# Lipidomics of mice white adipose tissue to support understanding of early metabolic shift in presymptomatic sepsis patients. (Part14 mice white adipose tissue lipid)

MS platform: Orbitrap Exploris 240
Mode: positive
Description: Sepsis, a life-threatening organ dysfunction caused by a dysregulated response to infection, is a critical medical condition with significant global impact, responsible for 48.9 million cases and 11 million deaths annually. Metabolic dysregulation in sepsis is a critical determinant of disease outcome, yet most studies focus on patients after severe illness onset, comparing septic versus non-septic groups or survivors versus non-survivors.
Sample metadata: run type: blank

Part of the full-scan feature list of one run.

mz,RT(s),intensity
684.203,851,2.6e5
1295.365,853,1.0e6
1294.364,853,7.7e5
647.458,857,3.6e5
619.527,857,2.8e5
610.661,861,6.2e5
537.572,861,5.2e5
774.358,862,6.1e5
772.274,863,2.6e5
656.583,865,2.7e5
1369.384,868,6.9e5
1368.383,868,5.0e5
906.259,874,1.5e6
1442.402,881,3.2e5
647.559,887,2.7e5
638.692,892,1.3e6
565.603,892,9.4e5
802.389,892,5.6e5
980.278,894,1.6e6
1036.341,894,3.5e5
684.614,894,3.5e5
772.685,898,1.9e7
699.596,898,1.5e7
721.577,898,1.0e7
737.546,898,2.9e6
758.671,898,2.8e6
744.653,898,2.5e6
732.617,898,1.0e6
757.648,898,8.5e5
788.678,898,7.1e5
800.716,898,6.8e5
786.700,898,5.7e5
1420.165,898,2.3e5
753.546,898,4.3e5
202.078,899,1.2e6
1054.297,911,1.7e6
1111.362,911,3.9e5
1110.360,911,3.3e5
906.849,917,2.5e5
712.645,920,2.8e5
1128.316,926,1.3e6
1185.380,926,4.3e5
1184.379,926,2.9e5
1170.342,926,2.9e5
934.880,938,2.4e5
1258.397,939,3.1e5
1202.335,940,1.1e6
1259.398,940,4.1e5
1244.362,940,3.0e5
740.676,944,3.0e5
1277.354,952,1.2e6
1276.353,952,9.3e5
1332.415,952,3.6e5
1318.380,952,3.1e5
756.690,956,7.1e6
705.583,956,7.0e6
700.628,956,6.9e6
742.676,956,2.2e6
728.659,956,1.8e6
721.553,956,1.4e6
683.601,956,1.1e6
741.653,956,5.5e5
898.771,960,5.2e5
954.833,960,3.1e5
903.726,961,3.5e5
1350.372,963,7.4e5
1392.400,963,2.5e5
1407.437,964,3.5e5
1406.435,964,2.3e5
768.708,965,5.2e5
824.770,965,2.4e5
898.785,972,2.5e5
1424.392,974,5.6e5
782.723,974,4.0e5
926.802,980,2.8e5
721.579,980,3.9e5
288.922,982,4.8e5
825.770,982,3.2e5
274.274,982,2.9e5
810.602,982,2.8e5
723.535,982,2.5e5
829.798,983,4.6e7
885.861,983,2.3e7
834.754,983,1.8e7
871.846,983,9.0e6
850.728,983,8.0e6
857.830,983,7.5e6
828.792,983,2.9e6
884.855,983,1.4e6
870.829,983,1.2e6
833.747,983,1.1e6
856.820,983,8.9e5
855.814,983,7.4e5
913.894,983,5.6e5
899.877,983,5.2e5
849.722,983,5.0e5
902.741,983,3.3e5
709.517,983,2.6e5
817.668,983,2.6e5
892.542,983,2.4e5
